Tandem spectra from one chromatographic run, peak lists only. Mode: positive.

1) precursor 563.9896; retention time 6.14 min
-----
185.1412(66)
191.0696(86)
208.0900(100)
220.1837(76)
231.0644(63)
244.1254(71)
334.1556(83)
399.2482(71)
422.2029(63)
424.2038(90)
462.2352(67)
487.0576(66)
561.3973(91)
562.2065(66)
-----

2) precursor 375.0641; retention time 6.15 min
-----
103.0203(30)
119.0899(37)
157.0624(30)
158.0692(31)
198.8838(31)
217.0381(30)
229.9887(31)
249.0696(30)
282.2808(30)
313.2049(28)
354.6556(35)
359.2939(27)
373.2345(100)
373.2816(37)
-----

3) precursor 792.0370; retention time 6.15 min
-----
111.1203(33)
301.1506(30)
375.2437(38)
445.2462(59)
546.2935(35)
560.3013(48)
670.3220(53)
703.3840(40)
707.4446(30)
715.3990(30)
727.4708(51)
788.4227(68)
789.4222(100)
790.4321(66)
-----

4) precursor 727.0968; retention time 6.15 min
-----
134.9946(60)
177.0613(56)
183.1158(73)
199.1505(56)
214.1276(58)
218.0772(58)
375.2504(100)
491.3038(63)
496.3589(71)
531.2068(65)
537.7495(60)
612.3574(56)
617.2181(58)
723.5023(77)
-----

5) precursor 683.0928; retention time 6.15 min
-----
135.1158(78)
165.0097(100)
225.1073(78)
270.0444(97)
291.2011(90)
299.1473(98)
378.3086(85)
411.2811(81)
423.1141(88)
424.2325(83)
437.6552(91)
559.3393(90)
681.3309(83)
681.3835(90)
-----

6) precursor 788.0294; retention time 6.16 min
-----
128.9554(32)
262.1782(37)
299.2058(39)
360.2772(34)
371.1796(36)
434.9448(32)
445.2379(46)
501.2215(35)
518.2914(32)
525.3107(38)
578.3028(34)
703.3777(100)
705.6672(33)
722.3925(35)
-----

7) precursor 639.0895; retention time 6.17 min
-----
170.0868(18)
171.0645(18)
199.0884(24)
226.9500(16)
287.1463(18)
287.1699(20)
324.6592(16)
470.2835(16)
552.2771(16)
553.3024(16)
619.4293(22)
635.3503(51)
636.3565(100)
637.3528(34)
-----

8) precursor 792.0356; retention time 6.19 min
-----
301.1384(62)
370.1664(67)
423.2582(92)
445.2425(82)
494.2414(62)
561.3097(63)
654.3267(71)
675.3898(48)
676.3865(48)
703.3766(52)
704.3859(100)
721.3893(85)
727.4531(64)
790.4272(75)
-----

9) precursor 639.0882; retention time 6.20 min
-----
101.0541(31)
158.9636(29)
197.1138(37)
203.1273(30)
211.1124(29)
222.1607(27)
287.1431(38)
361.2316(35)
366.1331(27)
375.2524(45)
593.2278(28)
595.2315(30)
635.3450(100)
636.3538(48)
-----

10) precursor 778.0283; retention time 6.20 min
-----
135.1041(59)
261.2090(61)
266.1339(73)
301.1158(66)
301.1404(99)
369.1095(59)
375.2448(79)
376.2567(100)
411.9066(73)
423.2408(59)
581.0994(68)
703.2211(61)
703.3768(68)
775.4980(84)
-----

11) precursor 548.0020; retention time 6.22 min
-----
131.0772(20)
175.0738(22)
221.0647(20)
407.1908(22)
418.2097(30)
420.1952(28)
431.2918(24)
452.2748(26)
488.2548(100)
489.2512(37)
490.2552(37)
513.2621(25)
526.9787(20)
528.3486(23)
-----

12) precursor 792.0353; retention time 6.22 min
-----
212.1297(62)
288.1425(63)
297.2242(52)
315.0321(52)
362.1572(52)
376.2483(61)
387.3348(62)
414.1114(53)
583.2897(53)
703.3724(100)
704.3817(56)
723.3931(70)
725.2142(71)
790.4393(71)
-----

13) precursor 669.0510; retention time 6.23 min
-----
119.0053(9)
121.1052(10)
134.0962(14)
135.0986(9)
149.0293(8)
220.1724(15)
222.1164(9)
279.1764(10)
301.1400(100)
302.1440(37)
376.2560(10)
388.0958(12)
390.1007(17)
641.3925(10)
-----

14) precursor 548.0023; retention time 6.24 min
-----
192.1035(17)
193.0400(17)
418.2096(19)
424.2793(15)
452.2786(24)
453.2678(14)
488.2519(100)
489.2566(42)
490.2539(42)
491.2546(17)
512.2891(17)
529.3815(23)
545.2968(18)
546.2423(15)
-----

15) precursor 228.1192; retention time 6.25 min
-----
88.9500(37)
102.0891(39)
121.0701(76)
128.0597(33)
128.9508(41)
135.0787(34)
144.1117(39)
166.9738(31)
169.0530(44)
181.9461(44)
182.1341(51)
186.9583(100)
188.9326(39)
201.1637(39)
-----

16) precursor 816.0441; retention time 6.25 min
-----
170.0767(54)
174.0552(50)
179.0850(53)
237.0748(59)
267.0699(51)
375.2432(100)
478.2546(55)
527.3287(52)
538.2850(59)
598.3341(74)
609.0375(51)
708.3582(78)
741.4126(65)
787.4656(52)
-----

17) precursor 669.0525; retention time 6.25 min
-----
212.1286(8)
220.1783(8)
301.1400(100)
302.1400(20)
303.1410(12)
305.1771(13)
332.1903(8)
354.1110(11)
360.6815(8)
375.2434(8)
390.0967(9)
413.2004(8)
453.2466(9)
643.0356(8)
-----

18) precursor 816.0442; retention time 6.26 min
-----
122.0928(51)
274.1424(57)
372.0790(50)
375.2484(50)
377.2603(43)
449.3106(46)
466.5411(49)
470.2179(69)
471.2205(43)
605.3107(44)
611.2794(43)
708.3580(77)
709.3536(100)
741.4203(70)
-----

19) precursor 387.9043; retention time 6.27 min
-----
144.8869(10)
149.0268(20)
186.8131(10)
197.0664(8)
219.0305(7)
223.0597(14)
241.1126(8)
253.2073(13)
275.1951(13)
330.2201(7)
352.1179(100)
354.1206(33)
385.6992(8)
386.0627(18)
-----

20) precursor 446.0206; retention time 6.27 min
-----
98.0636(68)
113.0229(72)
127.0280(70)
127.1110(77)
135.0024(75)
159.0741(75)
163.1182(83)
165.0609(75)
177.0958(84)
187.0934(77)
246.0947(68)
251.1501(84)
376.2465(100)
443.3401(77)
-----

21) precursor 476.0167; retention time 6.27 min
-----
119.0856(60)
161.0987(71)
167.1436(79)
207.9465(74)
239.1539(66)
295.1814(61)
301.8521(67)
372.6512(100)
428.1933(80)
429.2362(89)
443.1516(64)
456.1750(80)
457.3362(61)
473.2263(63)
-----

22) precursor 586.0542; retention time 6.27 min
-----
138.0433(66)
226.9024(69)
244.2063(59)
284.1262(56)
299.0716(63)
303.1602(57)
303.1883(64)
349.1675(56)
375.2278(100)
389.2053(59)
466.1973(81)
514.2848(98)
515.2937(80)
573.3916(67)
-----

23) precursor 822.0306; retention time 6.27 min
-----
134.0237(22)
165.0915(22)
202.0878(27)
325.1583(22)
338.9385(23)
375.2496(75)
425.2374(25)
471.2377(34)
733.3839(69)
735.3867(33)
817.4589(28)
818.4570(100)
819.4556(26)
820.4651(24)
-----

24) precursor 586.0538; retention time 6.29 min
-----
235.1103(34)
303.1606(40)
375.2232(100)
376.2271(30)
396.2653(22)
401.1533(27)
417.2385(31)
435.0613(23)
452.2687(28)
487.2991(21)
514.2884(84)
515.2987(34)
558.3437(25)
584.3286(23)
-----

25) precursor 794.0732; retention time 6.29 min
-----
134.1010(17)
184.1355(22)
197.1615(16)
212.1276(32)
228.1577(100)
297.2181(89)
298.2269(21)
325.2119(29)
373.2127(28)
375.2482(47)
376.2506(20)
446.2420(35)
486.2948(50)
792.4298(44)
-----

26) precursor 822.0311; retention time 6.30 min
-----
297.2161(6)
375.2511(38)
376.2476(13)
431.2341(8)
471.2363(22)
472.2405(11)
581.2680(6)
599.3436(8)
698.3170(6)
751.6703(6)
817.4550(19)
818.4538(100)
819.4628(33)
820.4614(9)
-----

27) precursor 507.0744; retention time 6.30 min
-----
149.0804(75)
168.0842(75)
196.1707(92)
197.1140(90)
295.1542(85)
360.2359(83)
379.2268(75)
435.2278(76)
437.2309(81)
464.3002(80)
467.8024(83)
504.2461(100)
504.2863(85)
505.2324(75)
-----

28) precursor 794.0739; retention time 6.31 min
-----
184.1362(17)
194.1189(11)
206.1543(10)
212.1273(24)
213.1296(12)
228.1595(58)
283.2012(10)
297.2173(100)
298.2217(20)
325.2125(27)
373.2081(22)
375.2513(25)
486.2950(39)
487.2976(31)
-----

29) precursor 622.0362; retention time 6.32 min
-----
134.0969(50)
158.9613(30)
265.1340(32)
266.1177(47)
271.1151(34)
290.1702(73)
355.1639(100)
356.1617(41)
373.1695(31)
482.0315(30)
505.2936(31)
579.3071(35)
619.2621(37)
620.3699(36)
-----

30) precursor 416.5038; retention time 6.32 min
-----
139.1148(84)
163.0166(70)
171.0098(87)
200.0427(70)
245.2245(71)
263.1008(80)
271.1652(100)
273.1868(73)
318.1768(70)
348.2386(73)
379.2035(74)
390.1314(97)
409.7490(71)
410.2366(70)
-----

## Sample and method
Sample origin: Cyanobacteria
Mass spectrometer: maXis
Preparation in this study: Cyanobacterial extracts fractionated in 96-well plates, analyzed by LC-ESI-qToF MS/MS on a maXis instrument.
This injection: method: LC-ESI-qToF MS/MS, maXis
Data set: Cyanobacteria
MassIVE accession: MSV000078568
